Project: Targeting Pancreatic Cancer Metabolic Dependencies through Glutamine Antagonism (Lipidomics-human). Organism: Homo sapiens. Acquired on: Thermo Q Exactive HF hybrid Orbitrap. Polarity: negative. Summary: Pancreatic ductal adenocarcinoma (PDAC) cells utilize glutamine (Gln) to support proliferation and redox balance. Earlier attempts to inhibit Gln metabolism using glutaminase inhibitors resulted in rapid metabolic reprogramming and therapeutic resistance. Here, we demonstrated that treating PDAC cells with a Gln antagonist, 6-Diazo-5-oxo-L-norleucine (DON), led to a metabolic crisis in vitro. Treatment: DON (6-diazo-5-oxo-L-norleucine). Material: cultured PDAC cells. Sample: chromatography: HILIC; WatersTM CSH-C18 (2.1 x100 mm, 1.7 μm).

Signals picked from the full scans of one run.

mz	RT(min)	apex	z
77.718	2.62	1.1e5	-
107.055	2.62	1.1e5	-
121.469	2.62	1.0e5	-
149.046	2.62	1.0e5	-
648.627	2.62	9.7e4	1
281.332	2.62	9.6e4	-
77.762	2.62	9.4e4	-
108.019	2.62	9.3e4	-
387.246	2.62	8.9e4	-
124.050	2.62	8.8e4	-
767.525	2.62	8.6e4	-
121.513	2.62	8.5e4	-
269.211	2.62	7.8e4	-
95.024	2.62	7.8e4	-
672.495	2.62	7.7e4	-
337.329	2.62	7.4e4	-
77.757	2.62	7.2e4	-
68.013	2.62	7.2e4	-
162.066	2.62	7.0e4	-
243.099	2.62	6.8e4	-
225.185	2.62	6.8e4	-
184.014	2.62	6.4e4	-
740.521	2.62	6.1e4	-
158.071	2.62	5.4e4	-
77.775	2.62	5.1e4	-
121.480	2.62	5.1e4	-
265.253	2.62	5.0e4	-
135.066	2.62	5.0e4	-
77.733	2.62	4.9e4	-
121.475	2.62	4.9e4	-
77.746	2.62	4.4e4	-
326.412	2.62	4.4e4	-
112.984	2.62	4.1e4	-
806.551	2.62	4.1e4	-
187.073	2.62	3.9e4	-
146.023	2.62	3.7e4	-
396.298	2.62	3.6e4	-
77.742	2.62	3.3e4	-
77.696	2.62	3.1e4	-
77.726	2.62	3.1e4	-
643.433	2.62	2.9e4	-
77.715	2.62	2.8e4	-
250.144	2.62	2.8e4	-
77.724	2.62	2.6e4	-
339.089	2.64	1.3e5	-
205.159	2.64	1.2e5	-
297.062	2.64	1.1e5	-
256.163	2.64	1.1e5	-
485.879	2.64	1.1e5	-
249.152	2.64	9.7e4	-
267.232	2.64	8.4e4	-
281.165	2.64	7.3e4	-
233.191	2.64	6.8e4	-
223.028	2.64	6.6e4	-
343.321	2.64	6.4e4	-
279.318	2.64	5.9e4	-
329.046	2.64	5.9e4	-
77.757	2.64	5.9e4	-
279.150	2.64	5.8e4	-
298.368	2.64	5.8e4	-
389.326	2.64	5.4e4	-
89.023	2.64	5.2e4	-
275.201	2.64	5.1e4	-
750.543	2.64	4.7e4	-
213.185	2.64	4.6e4	-
485.700	2.64	4.5e4	-
255.086	2.64	4.4e4	-
324.171	2.64	4.4e4	-
227.263	2.64	4.3e4	-
548.217	2.64	3.4e4	-
616.468	2.64	3.3e4	-
255.380	2.64	3.3e4	-
121.426	2.68	1.2e5	-
385.177	2.68	1.2e5	-
293.212	2.68	9.6e4	-
283.170	2.68	7.9e4	-
312.289	2.68	7.8e4	-
309.170	2.68	7.2e4	-
253.159	2.68	6.6e4	-
295.154	2.68	5.6e4	-
121.404	2.68	5.2e4	-
256.202	2.68	5.2e4	-
293.267	2.68	4.8e4	-
135.044	2.68	4.6e4	-
121.028	2.68	3.7e4	-
172.062	2.70	1.3e5	-
271.227	2.70	9.5e4	-
312.291	2.70	8.9e4	-
355.167	2.70	6.2e4	-
85.028	2.70	6.1e4	-
241.071	2.70	5.9e4	-
296.259	2.70	3.9e4	-
179.055	2.70	3.9e4	-
761.543	2.70	3.3e4	-
301.217	2.70	3.3e4	-
865.570	2.70	2.5e4	-
185.154	2.74	8.8e4	-
298.181	2.74	5.6e4	-
220.146	2.74	4.9e4	-
299.109	2.74	3.8e4	-
119.049	2.74	2.8e4	-
313.274	2.74	2.7e4	-
286.090	2.76	6.9e4	-
385.164	2.76	6.9e4	-
174.066	2.76	4.1e4	-
218.104	2.76	3.5e4	-
500.277	2.76	3.4e4	-
496.267	2.76	2.9e4	-
313.238	2.76	2.6e4	-
265.107	2.79	1.4e5	-
298.144	2.79	1.3e5	-
121.493	2.79	1.2e5	-
128.034	2.79	1.1e5	-
599.318	2.79	9.8e4	1
283.347	2.79	9.4e4	-
169.123	2.79	6.2e4	-
215.970	2.79	5.0e4	-
339.310	2.79	4.3e4	-
259.962	2.79	3.1e4	-
239.139	2.79	2.8e4	-
309.206	2.79	2.2e4	-
257.967	2.82	7.2e4	-
763.557	2.82	7.2e4	-
571.287	2.82	4.9e4	-
169.122	2.82	4.9e4	-
619.287	2.82	3.4e4	-
582.339	2.85	1.4e5	1
522.282	2.85	1.1e5	1
524.298	2.85	5.5e4	-
479.295	2.85	4.8e4	-
329.190	2.85	3.2e4	-
419.256	2.85	2.7e4	-
584.355	2.85	2.6e4	-
223.181	2.87	8.6e4	-
435.250	2.87	6.4e4	-
569.271	2.87	5.3e4	-
557.327	2.87	4.9e4	-
462.298	2.87	4.6e4	-
494.251	2.87	4.4e4	-
293.166	2.87	2.1e4	-
185.111	2.90	2.1e4	-
480.308	2.92	5.8e4	-
131.049	2.92	3.7e4	-
121.040	2.92	3.6e4	-
143.106	2.94	9.0e4	-
227.121	2.94	7.7e4	-
163.038	2.94	6.5e4	-
94.996	2.94	3.8e4	-
106.020	2.96	9.9e4	-
452.277	2.96	7.9e4	-
163.113	2.96	7.3e4	-
144.056	2.96	5.0e4	-
179.056	2.96	2.4e4	-
77.719	2.96	2.2e4	-
177.077	2.98	1.1e5	-
182.009	2.98	8.3e4	-
172.062	2.98	8.2e4	-
162.067	2.98	7.5e4	-
450.261	2.98	6.8e4	1
409.235	2.98	6.6e4	-
121.451	2.98	6.1e4	-
542.344	2.98	5.2e4	-
185.083	2.98	4.7e4	-
214.073	2.98	4.2e4	-
162.078	2.98	4.1e4	-
161.083	2.98	4.0e4	-
183.067	2.98	3.7e4	-
158.047	2.98	3.5e4	-
121.427	2.98	2.8e4	-
93.008	2.98	2.5e4	-
229.083	2.98	2.5e4	-
319.097	2.98	2.4e4	-
135.030	2.98	2.3e4	-
176.082	2.98	2.2e4	-
189.089	2.98	2.1e4	-
156.056	2.98	2.1e4	-
143.035	2.98	2.0e4	-
211.144	3.01	6.0e4	-
554.308	3.01	5.6e4	-
528.293	3.01	5.6e4	1
438.298	3.01	4.9e4	1
227.107	3.01	4.5e4	-
464.313	3.01	3.9e4	-
121.471	3.01	3.6e4	-
198.070	3.01	3.6e4	-
395.255	3.01	2.6e4	-
121.516	3.01	2.6e4	-
89.042	3.01	2.4e4	-
195.014	3.01	2.2e4	-
381.204	3.01	2.1e4	-
114.935	3.03	7.2e4	-
198.070	3.03	3.5e4	-
125.899	3.03	3.2e4	-
195.015	3.03	2.0e4	-
121.449	3.05	5.5e4	-
77.731	3.05	4.9e4	-
77.754	3.05	4.6e4	-
77.764	3.05	2.4e4	-
407.219	3.05	2.2e4	-
121.494	3.07	4.7e4	-
177.078	3.07	4.1e4	-
149.046	3.07	3.6e4	-
187.006	3.07	3.3e4	-
110.035	3.10	1.4e5	-
106.060	3.10	1.4e5	-
159.066	3.10	1.3e5	-
150.067	3.10	7.1e4	-
173.083	3.10	5.1e4	-
212.094	3.10	3.8e4	-
184.062	3.10	3.3e4	-
97.039	3.10	2.6e4	-
175.062	3.12	6.8e4	-
198.078	3.12	5.8e4	-
162.067	3.12	5.3e4	-
107.016	3.12	4.8e4	-
77.731	3.12	3.9e4	-
183.067	3.12	3.6e4	-
204.089	3.12	3.1e4	-
174.078	3.12	2.4e4	-
158.072	3.12	2.2e4	-
199.026	3.14	1.4e5	-
93.049	3.14	5.7e4	-
93.018	3.14	4.6e4	-
125.898	3.14	3.6e4	-
77.765	3.14	3.0e4	-
129.091	3.14	3.0e4	-
108.039	3.14	2.8e4	-
143.107	3.14	2.8e4	-
78.958	3.16	9.9e4	-
105.935	3.16	3.3e4	-
200.130	3.16	3.0e4	-
612.366	3.16	2.3e4	2
135.067	3.16	2.1e4	-
114.935	3.18	7.2e4	-
279.032	3.18	4.1e4	-
169.098	3.18	2.9e4	-
182.092	3.18	2.0e4	-
128.034	3.20	4.5e4	-
200.028	3.20	3.1e4	-
165.092	3.20	2.5e4	-
171.101	3.20	2.3e4	-
207.011	3.22	1.4e5	-
171.102	3.22	2.9e4	-
94.996	3.22	2.6e4	-
228.159	3.22	2.3e4	-
301.120	3.25	7.5e4	-
121.450	3.25	5.7e4	-
121.493	3.25	5.3e4	-
121.472	3.25	4.3e4	-
68.013	3.25	2.2e4	-
121.495	3.28	9.1e4	-
77.753	3.28	6.7e4	-
115.075	3.28	6.6e4	-
526.163	3.28	6.3e4	-
229.935	3.28	5.6e4	-
77.765	3.28	5.5e4	-
121.428	3.28	4.5e4	-
77.720	3.28	3.9e4	-
77.754	3.28	3.3e4	-
182.045	3.28	3.1e4	-
69.001	3.28	3.0e4	-
218.081	3.28	2.4e4	-
281.102	3.28	2.4e4	-
155.070	3.28	2.3e4	-
226.987	3.28	2.0e4	-
121.483	3.28	2.0e4	-
121.452	3.30	1.0e5	-
77.765	3.30	6.3e4	-
136.051	3.30	5.3e4	-
105.045	3.30	3.1e4	-
113.247	3.30	2.9e4	-
121.486	3.30	2.6e4	-
485.712	3.30	2.5e4	-
146.072	3.30	2.4e4	-
157.086	3.30	2.1e4	-
158.046	3.30	2.0e4	-
121.494	3.32	1.1e5	-
106.059	3.32	8.9e4	-
77.754	3.32	8.5e4	-
159.067	3.32	7.5e4	-
485.889	3.32	5.7e4	-
77.720	3.32	4.9e4	-
108.019	3.32	4.6e4	-
130.040	3.32	4.6e4	-
121.473	3.32	4.5e4	-
189.078	3.32	4.3e4	-
107.055	3.32	4.1e4	-
77.765	3.32	3.9e4	-
187.061	3.32	3.6e4	-
212.093	3.32	3.5e4	-
201.077	3.32	3.2e4	-
160.050	3.32	2.8e4	-
162.078	3.32	2.7e4	-
213.056	3.32	2.7e4	-
215.093	3.32	2.3e4	-
160.062	3.32	2.2e4	-
86.023	3.32	2.1e4	-
77.732	3.34	8.2e4	-
77.766	3.34	5.9e4	-
163.076	3.34	5.8e4	-
121.518	3.34	5.5e4	-
77.721	3.34	5.5e4	-
148.051	3.34	5.4e4	-
77.755	3.34	4.0e4	-
744.552	3.34	3.2e4	1
134.864	3.34	2.5e4	-
199.006	3.34	2.3e4	-
231.931	3.34	2.1e4	-
121.488	3.34	2.0e4	-
121.450	3.36	1.1e5	-
112.700	3.36	7.1e4	-
121.473	3.36	7.0e4	-
113.270	3.36	6.5e4	-
121.428	3.36	5.4e4	-
121.517	3.36	5.3e4	-
283.118	3.36	3.5e4	-
77.709	3.36	3.0e4	-
486.065	3.36	2.6e4	-
168.049	3.36	2.6e4	-
121.407	3.36	2.5e4	-
111.007	3.36	2.4e4	-
140.070	3.36	2.2e4	-
80.011	3.36	2.2e4	-
170.996	3.36	2.0e4	-
77.754	3.39	7.7e4	-
77.731	3.39	7.2e4	-
135.044	3.39	5.0e4	-
77.720	3.39	5.0e4	-
113.247	3.39	2.5e4	-
147.027	3.39	2.1e4	-
77.753	3.41	7.5e4	-
77.731	3.41	7.2e4	-
172.957	3.41	5.4e4	-
485.881	3.41	3.0e4	-
77.760	3.41	2.8e4	-
121.496	3.43	8.2e4	-
77.755	3.43	6.3e4	-
135.044	3.43	4.3e4	-
121.430	3.43	3.8e4	-
121.475	3.43	2.6e4	-
131.070	3.43	2.2e4	-
119.942	3.43	2.0e4	-
134.006	3.45	9.2e4	-
213.055	3.45	6.9e4	-
77.755	3.45	4.5e4	-
121.474	3.45	4.5e4	-
125.899	3.45	4.1e4	-
121.518	3.45	3.2e4	-
136.015	3.45	2.7e4	-
91.005	3.45	2.6e4	-
165.054	3.45	2.5e4	-
151.039	3.47	8.0e4	-
77.754	3.47	4.9e4	-
180.032	3.47	3.1e4	-
156.942	3.47	3.1e4	-
137.023	3.47	2.6e4	-
94.991	3.47	2.4e4	-
241.118	3.47	2.2e4	-
134.046	3.47	2.0e4	-
131.035	3.50	9.7e4	-
122.966	3.50	2.6e4	-
123.901	3.52	1.2e5	-
149.967	3.52	7.9e4	-
150.033	3.52	6.4e4	-
121.004	3.52	4.0e4	-
135.970	3.52	2.4e4	-
163.061	3.54	6.8e4	-
157.050	3.54	5.9e4	-
77.755	3.54	4.5e4	-
175.061	3.54	3.7e4	-
134.864	3.54	2.3e4	-
203.093	3.54	2.1e4	-
144.056	3.54	2.0e4	-
121.497	3.56	4.5e4	-
121.452	3.56	4.4e4	-
157.123	3.56	3.5e4	-
77.732	3.56	3.5e4	-
170.996	3.56	3.2e4	-
94.996	3.56	3.2e4	-
107.933	3.56	2.9e4	-
77.767	3.56	2.8e4	-
77.721	3.56	2.1e4	-
167.057	3.56	2.0e4	-
69.005	3.58	9.4e4	-
110.035	3.58	4.8e4	-
77.754	3.58	3.5e4	-
180.033	3.60	4.4e4	-
121.452	3.60	4.1e4	-
202.108	3.60	3.2e4	-
179.056	3.60	2.2e4	-
149.968	3.62	7.3e4	-
166.015	3.62	2.9e4	-
156.942	3.62	2.7e4	-
279.234	3.62	2.2e4	-
166.017	3.67	1.2e5	1
106.060	3.67	1.0e5	-
171.067	3.67	1.0e5	-
148.050	3.67	8.0e4	-
110.035	3.67	5.7e4	-
169.097	3.67	5.3e4	-
